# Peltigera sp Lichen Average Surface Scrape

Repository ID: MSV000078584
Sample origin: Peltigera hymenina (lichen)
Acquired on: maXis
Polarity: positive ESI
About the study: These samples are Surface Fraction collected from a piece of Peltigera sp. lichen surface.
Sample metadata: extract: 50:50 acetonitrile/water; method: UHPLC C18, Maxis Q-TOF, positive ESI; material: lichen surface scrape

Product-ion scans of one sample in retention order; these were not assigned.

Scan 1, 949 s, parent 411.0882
237.189|8
265.135|11
345.221|8
372.061|9
380.221|9
380.407|10
394.321|8
398.045|9
409.385|27
411.092|100

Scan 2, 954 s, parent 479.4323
147.083|21
236.172|21
271.755|19
321.326|43
322.329|29
341.779|22
421.363|45
461.426|100
462.433|21
463.429|30

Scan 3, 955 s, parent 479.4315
125.102|13
129.043|9
225.140|14
275.768|11
295.911|8
421.358|27
461.425|31
462.430|38
477.426|11
479.436|100

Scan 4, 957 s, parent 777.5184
184.071|12
238.929|9
262.915|9
301.052|12
301.139|100
302.139|14
499.367|16
500.370|9
507.239|10
514.234|10

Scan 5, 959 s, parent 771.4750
226.945|100
257.970|55
297.304|49
319.008|50
345.145|80
430.907|80
496.350|52
510.469|49
553.372|57
701.444|52

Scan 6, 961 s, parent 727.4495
149.894|8
188.847|7
301.146|11
302.146|7
405.037|8
445.264|7
520.859|7
524.769|7
587.431|9
727.456|100

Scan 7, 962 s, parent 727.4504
226.944|6
301.140|22
301.201|5
312.828|5
419.810|4
481.190|5
556.113|4
641.361|8
725.486|5
727.461|100

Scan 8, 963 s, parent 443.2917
149.101|83
288.931|88
305.187|81
357.210|81
376.983|100
384.701|83
423.366|92
427.055|83
440.264|86
441.301|89

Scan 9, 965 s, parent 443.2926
118.950|2
131.086|2
175.003|2
249.228|3
375.318|3
401.200|3
402.177|2
412.008|2
441.293|11
443.297|100

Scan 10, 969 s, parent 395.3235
125.129|14
131.988|14
145.099|22
248.108|11
269.190|17
280.866|12
290.093|11
377.319|15
393.207|100
393.350|13

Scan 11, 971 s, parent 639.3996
95.057|3
227.115|2
375.197|2
386.960|2
501.211|2
542.742|2
607.851|2
608.347|2
634.583|2
639.406|100

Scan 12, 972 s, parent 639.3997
158.971|5
199.086|5
210.998|6
214.068|5
264.121|5
551.206|5
561.666|5
575.185|5
581.335|6
639.406|100

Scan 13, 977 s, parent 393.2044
125.131|46
193.111|36
211.150|48
213.171|33
262.897|44
269.182|45
280.229|35
375.306|100
376.310|81
377.317|66

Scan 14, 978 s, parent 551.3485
171.057|2
218.067|2
219.115|2
226.939|2
234.094|2
465.248|2
465.300|2
471.270|2
541.348|2
551.355|100

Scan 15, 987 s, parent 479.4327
166.093|10
227.163|9
321.319|16
421.360|22
422.366|9
423.372|9
461.426|70
462.433|35
477.266|14
479.435|100

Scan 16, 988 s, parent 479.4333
124.934|8
183.152|7
225.140|19
239.200|8
421.361|9
422.350|10
423.374|10
461.428|40
462.425|29
479.440|100

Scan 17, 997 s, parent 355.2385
122.052|6
165.112|7
194.114|8
195.122|12
247.033|7
315.148|8
316.153|6
334.292|7
353.278|8
355.243|100

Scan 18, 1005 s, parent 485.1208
191.140|8
395.258|8
414.297|9
424.381|8
437.203|9
456.403|8
482.284|7
482.449|7
483.133|100
485.127|33

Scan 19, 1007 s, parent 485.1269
139.108|8
173.080|8
185.007|6
285.277|9
381.833|6
406.777|6
408.191|7
441.296|11
483.134|100
485.132|33

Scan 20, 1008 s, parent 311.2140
121.032|5
171.211|6
182.864|5
200.981|5
244.783|5
244.926|5
279.197|5
295.888|5
309.200|60
311.217|100

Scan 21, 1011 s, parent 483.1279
265.978|5
321.337|5
422.363|6
462.424|10
463.432|5
480.442|37
481.262|9
481.374|8
481.440|7
483.133|100

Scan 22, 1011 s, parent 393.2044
158.968|9
170.958|7
173.081|9
188.022|8
249.153|9
253.177|8
259.061|9
337.996|9
356.836|8
393.208|100

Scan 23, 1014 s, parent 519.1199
165.055|10
167.139|9
173.020|49
175.021|8
187.035|100
188.040|25
205.043|7
407.050|8
477.373|8
517.368|14

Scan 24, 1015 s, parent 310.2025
100.916|95
149.948|100
150.026|87
165.056|82
177.145|92
248.933|82
268.037|85
277.051|84
302.249|82
308.213|75

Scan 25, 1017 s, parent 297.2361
165.052|10
190.937|6
208.879|6
221.861|6
225.036|11
248.999|6
280.011|8
281.049|6
282.055|6
297.240|100

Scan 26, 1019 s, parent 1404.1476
311.007|11
483.377|100
484.387|43
485.381|17
501.386|62
502.403|15
801.158|12
943.772|36
944.771|31
945.774|12

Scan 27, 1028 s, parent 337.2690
151.103|10
161.132|10
169.885|12
175.150|12
184.175|10
189.162|11
207.208|11
279.726|11
318.160|11
337.272|100

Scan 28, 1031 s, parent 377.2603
119.086|73
125.129|99
159.114|86
183.113|97
219.114|75
239.111|87
253.196|72
309.203|100
359.269|77
375.234|96

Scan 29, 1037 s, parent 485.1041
192.207|44
257.317|39
303.932|41
329.852|41
368.693|42
442.287|45
482.806|57
483.131|51
483.298|100
483.364|47

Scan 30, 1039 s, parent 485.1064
314.795|2
441.282|2
442.295|2
447.359|3
464.320|2
464.818|2
482.268|4
482.796|3
483.298|3
485.111|100

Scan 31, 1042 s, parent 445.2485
234.044|7
318.830|7
377.264|100
378.265|21
425.372|10
426.400|7
431.393|9
442.296|10
443.300|8
443.333|12

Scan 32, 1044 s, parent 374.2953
74.899|36
229.991|25
263.222|24
269.211|25
305.157|35
339.736|26
365.943|23
371.159|23
372.233|24
374.301|100

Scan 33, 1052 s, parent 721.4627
106.073|10
124.934|10
333.237|9
393.302|14
446.365|12
684.926|11
700.437|11
717.069|9
718.492|18
721.464|100

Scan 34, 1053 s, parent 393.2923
149.021|4
151.990|1
167.031|1
195.076|1
245.983|1
317.372|1
331.699|1
369.956|1
391.662|1
393.296|100

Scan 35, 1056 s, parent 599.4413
142.058|7
226.954|9
235.160|7
284.264|7
347.264|7
503.400|8
507.401|8
533.829|7
561.721|8
599.446|100

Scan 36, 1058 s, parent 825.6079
265.958|10
267.955|9
273.190|11
393.296|100
394.298|16
395.291|11
431.731|9
455.311|32
456.324|16
823.548|14

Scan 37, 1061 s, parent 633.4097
226.952|18
252.874|17
363.931|15
368.247|11
427.236|12
430.910|11
530.668|11
548.401|12
631.413|15
633.417|100

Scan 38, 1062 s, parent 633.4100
58.067|8
194.863|8
226.953|13
265.952|8
362.926|14
430.900|10
524.300|12
587.413|8
630.490|8
633.418|100

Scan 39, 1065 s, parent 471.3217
111.114|9
196.050|9
214.140|8
259.198|9
403.691|10
462.369|8
468.310|14
469.254|8
469.321|27
471.328|100

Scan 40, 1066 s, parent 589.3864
162.907|9
163.004|10
235.063|9
311.263|10
313.275|10
335.257|9
381.308|10
514.704|10
571.442|10
589.388|100

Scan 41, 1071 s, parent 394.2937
155.946|62
157.102|75
165.074|80
179.177|60
242.800|62
256.169|67
357.923|65
362.381|61
375.331|94
391.323|100

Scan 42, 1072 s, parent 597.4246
93.063|7
151.147|7
174.082|7
209.131|7
226.945|11
239.034|9
430.926|9
537.303|7
595.384|7
597.432|100

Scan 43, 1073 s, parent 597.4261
198.898|3
226.954|4
284.983|3
383.118|3
409.282|4
435.379|5
555.353|4
590.223|3
595.353|9
597.434|100

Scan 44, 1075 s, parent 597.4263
162.047|3
226.949|5
270.267|3
373.229|4
398.851|4
435.381|5
438.274|3
562.340|3
584.699|3
597.431|100

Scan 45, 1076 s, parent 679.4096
265.961|5
275.164|5
300.976|5
304.898|5
388.866|5
472.896|6
535.471|13
676.483|8
677.449|14
679.417|100

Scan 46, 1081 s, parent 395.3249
125.134|13
154.963|11
197.134|13
199.154|14
213.162|12
231.175|13
269.191|16
377.318|19
393.206|100
395.328|33

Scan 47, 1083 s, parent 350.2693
57.998|13
132.949|14
183.208|16
252.987|14
287.140|13
292.170|14
317.282|13
336.825|13
344.927|14
350.272|100

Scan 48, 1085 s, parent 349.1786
185.883|1
216.967|1
235.201|1
243.213|1
249.750|1
279.154|1
304.010|1
313.286|2
347.215|2
349.184|100

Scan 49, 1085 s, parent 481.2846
125.105|11
321.325|23
355.223|20
421.355|12
441.295|21
461.424|62
462.435|13
479.279|14
479.436|72
481.286|100

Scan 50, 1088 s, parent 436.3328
149.019|4
236.989|4
332.918|4
353.285|5
357.343|7
367.018|5
371.165|4
421.362|6
423.447|4
436.339|100

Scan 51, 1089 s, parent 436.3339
139.153|3
160.972|3
173.081|3
261.231|3
328.199|3
331.829|3
337.161|3
357.347|4
388.133|3
436.339|100

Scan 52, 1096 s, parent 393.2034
144.993|3
149.022|2
267.179|2
325.072|3
325.209|10
326.215|7
334.307|4
337.154|4
387.939|2
393.208|100

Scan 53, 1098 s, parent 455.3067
81.876|11
121.104|11
203.139|10
308.901|11
375.890|10
425.402|11
440.367|9
453.046|9
453.288|19
455.309|100

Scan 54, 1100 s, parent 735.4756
148.977|7
158.959|8
158.991|7
159.972|7
236.146|19
430.909|6
474.372|13
498.379|9
599.495|8
735.485|100

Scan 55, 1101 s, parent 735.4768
144.097|9
158.963|16
226.954|14
474.378|15
475.381|11
478.326|9
498.375|10
559.395|10
733.550|9
735.486|100

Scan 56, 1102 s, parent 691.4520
116.070|9
226.950|9
276.235|8
311.302|15
333.946|9
460.666|10
525.156|8
679.816|12
689.459|11
691.460|100

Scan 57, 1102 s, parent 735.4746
158.960|17
184.086|12
226.948|17
236.146|11
336.924|11
472.350|14
474.368|28
476.372|12
498.369|11
735.483|100

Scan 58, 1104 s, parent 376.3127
119.080|2
149.023|2
217.102|2
296.039|2
304.086|2
305.157|2
330.844|2
332.824|2
359.064|2
376.318|100

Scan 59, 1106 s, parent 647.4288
250.251|11
280.260|9
294.942|8
500.478|7
509.480|8
510.331|7
568.244|7
602.195|7
644.520|9
647.433|100

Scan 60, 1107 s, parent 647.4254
158.969|6
217.104|10
250.246|7
321.217|6
331.185|7
343.777|6
405.318|7
442.875|6
591.197|7
647.433|100

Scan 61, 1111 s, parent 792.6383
157.027|10
175.132|9
360.320|11
451.312|9
455.310|100
456.317|44
456.420|8
457.313|13
627.280|9
775.581|10

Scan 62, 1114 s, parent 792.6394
175.082|7
294.958|7
360.332|7
387.200|6
452.388|10
455.312|100
455.971|7
456.316|37
459.458|6
790.521|6

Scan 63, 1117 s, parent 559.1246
139.031|3
222.145|4
226.947|4
320.960|3
539.590|4
556.447|4
557.311|4
557.372|4
557.459|3
559.133|100

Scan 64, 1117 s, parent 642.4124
158.960|16
226.938|11
239.213|12
371.163|20
507.376|15
509.390|16
631.420|13
639.495|24
640.501|32
642.419|100

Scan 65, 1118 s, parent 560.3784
179.212|14
357.239|14
456.336|13
491.432|12
514.374|13
530.163|12
557.379|12
558.327|12
558.722|12
560.385|100

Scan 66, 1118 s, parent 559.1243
193.160|2
217.103|2
279.689|2
407.214|2
482.946|2
499.563|2
512.173|3
540.278|2
557.240|2
559.129|100

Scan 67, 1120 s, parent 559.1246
185.075|4
354.888|5
415.242|4
426.401|4
467.996|5
473.250|4
490.336|4
524.349|5
556.996|4
559.130|100

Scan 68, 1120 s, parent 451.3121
91.058|9
147.117|7
324.242|8
391.217|7
415.839|8
415.892|9
420.711|7
433.060|9
449.328|16
451.316|100

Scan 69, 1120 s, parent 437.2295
81.922|51
184.888|71
217.101|84
290.178|53
302.289|82
303.052|60
339.356|79
357.358|50
371.169|69
435.366|100

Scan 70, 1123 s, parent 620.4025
99.025|11
173.072|12
276.188|13
285.120|11
311.315|11
350.964|14
422.402|12
505.251|11
617.407|26
620.408|100

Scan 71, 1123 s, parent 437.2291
149.020|10
149.144|8
252.876|8
276.036|8
339.343|16
366.300|8
371.166|8
435.282|17
435.343|14
437.232|100

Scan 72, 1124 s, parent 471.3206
99.068|6
165.216|6
265.959|11
305.297|5
343.163|6
363.843|5
413.362|6
421.907|7
469.299|10
471.324|100

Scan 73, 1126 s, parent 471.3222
97.064|5
129.985|15
136.142|5
208.134|5
226.943|5
265.957|10
301.242|6
402.880|6
435.320|5
471.327|100

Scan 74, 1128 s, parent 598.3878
101.056|10
211.076|11
226.952|10
258.116|11
430.899|16
530.428|10
572.353|13
595.276|31
596.402|13
598.396|100

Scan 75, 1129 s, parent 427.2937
119.110|23
158.968|37
163.154|27
192.185|23
226.951|100
377.795|25
385.172|26
385.396|28
423.856|23
425.377|60

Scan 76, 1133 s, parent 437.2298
113.084|9
172.120|8
217.112|9
327.279|9
350.960|8
367.267|12
371.156|12
421.360|18
435.350|15
437.231|100

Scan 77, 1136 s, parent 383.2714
173.078|87
245.070|74
250.871|78
258.811|100
279.993|100
310.338|70
342.084|94
381.212|63
381.298|69
381.368|69

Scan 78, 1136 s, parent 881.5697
158.960|15
217.103|100
226.954|21
265.958|9
277.083|9
337.134|9
495.352|9
533.060|9
575.086|9
881.572|33

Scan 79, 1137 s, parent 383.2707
71.020|78
106.851|100
243.195|82
245.086|86
302.150|100
359.074|98
370.934|78
381.191|82
381.232|88
381.300|88

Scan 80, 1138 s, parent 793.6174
206.150|14
221.174|49
222.178|12
236.156|15
250.177|61
266.172|24
294.169|19
362.301|26
408.308|100
409.314|32

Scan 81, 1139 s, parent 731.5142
217.105|96
237.151|64
261.124|71
301.218|100
349.172|69
455.293|69
599.426|67
687.444|78
728.626|77
729.484|75

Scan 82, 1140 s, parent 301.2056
132.086|43
176.825|36
177.114|37
201.806|40
240.234|36
247.050|41
255.161|35
272.155|43
283.172|100
299.202|36

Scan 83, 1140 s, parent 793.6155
220.174|17
221.174|57
222.179|28
236.161|29
250.176|48
251.179|17
266.168|34
408.311|100
409.313|27
455.310|13

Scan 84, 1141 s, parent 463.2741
239.105|44
282.251|48
355.226|69
368.056|44
393.203|74
394.210|82
407.353|51
461.293|100
461.343|82
461.394|50

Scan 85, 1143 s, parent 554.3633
173.080|4
301.211|5
455.310|7
465.327|5
511.415|5
512.434|4
528.429|7
551.358|6
552.438|5
554.371|100

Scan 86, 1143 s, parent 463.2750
107.963|9
121.102|9
184.070|9
355.218|13
393.208|14
416.351|9
425.239|9
425.342|10
461.239|10
463.281|100

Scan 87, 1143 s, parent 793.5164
226.949|81
236.160|52
308.888|55
380.319|53
455.310|100
456.279|74
534.208|50
650.513|48
791.561|60
791.728|59

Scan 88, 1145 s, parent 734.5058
217.102|22
226.951|24
236.152|13
267.858|10
362.928|9
474.384|12
669.499|9
730.555|11
731.707|10
734.515|100

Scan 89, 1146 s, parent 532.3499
173.078|9
226.951|15
305.205|8
408.240|9
507.448|10
515.246|16
529.337|18
529.399|9
530.526|8
532.355|100

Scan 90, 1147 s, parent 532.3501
158.962|11
226.955|8
277.278|7
476.299|6
512.954|6
523.638|7
529.349|7
529.477|8
530.378|10
532.357|100

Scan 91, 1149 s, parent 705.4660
136.065|46
159.018|27
216.924|39
217.043|30
218.920|26
226.950|100
430.917|60
635.458|93
636.457|49
641.505|27

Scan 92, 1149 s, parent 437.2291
125.086|8
158.936|8
189.011|8
203.179|8
315.152|8
339.339|10
365.304|8
398.736|9
435.286|11
437.232|100

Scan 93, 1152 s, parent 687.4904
205.010|10
265.961|13
371.101|10
547.484|9
586.365|9
641.456|11
683.501|10
685.435|39
685.567|13
687.499|100

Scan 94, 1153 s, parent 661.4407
128.953|8
174.939|9
217.101|15
240.128|8
360.330|9
652.071|8
659.503|11
659.610|9
659.885|8
661.449|100

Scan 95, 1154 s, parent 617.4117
135.009|12
173.077|19
268.848|11
339.248|12
443.317|11
561.453|11
615.484|20
615.532|12
615.578|11
617.418|100

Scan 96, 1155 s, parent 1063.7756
226.950|25
243.959|10
412.785|8
445.262|14
509.397|10
577.385|100
578.388|61
580.380|11
685.365|10
1063.769|8

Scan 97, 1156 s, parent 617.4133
173.076|100
174.081|39
217.104|44
315.234|36
357.270|34
466.349|36
540.003|35
614.469|48
614.514|54
615.442|45

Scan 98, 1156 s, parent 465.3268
176.166|35
191.180|62
203.182|33
204.071|33
217.198|50
395.213|36
445.278|37
463.284|100
463.329|54
463.367|49

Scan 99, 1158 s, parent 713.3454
146.994|10
158.966|23
226.950|100
227.951|13
310.127|9
357.142|12
648.459|10
709.581|11
711.149|14
711.456|14

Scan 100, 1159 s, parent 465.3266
149.036|2
191.178|3
201.176|2
357.244|2
409.384|3
462.329|2
463.280|3
463.306|2
463.327|4
465.333|100
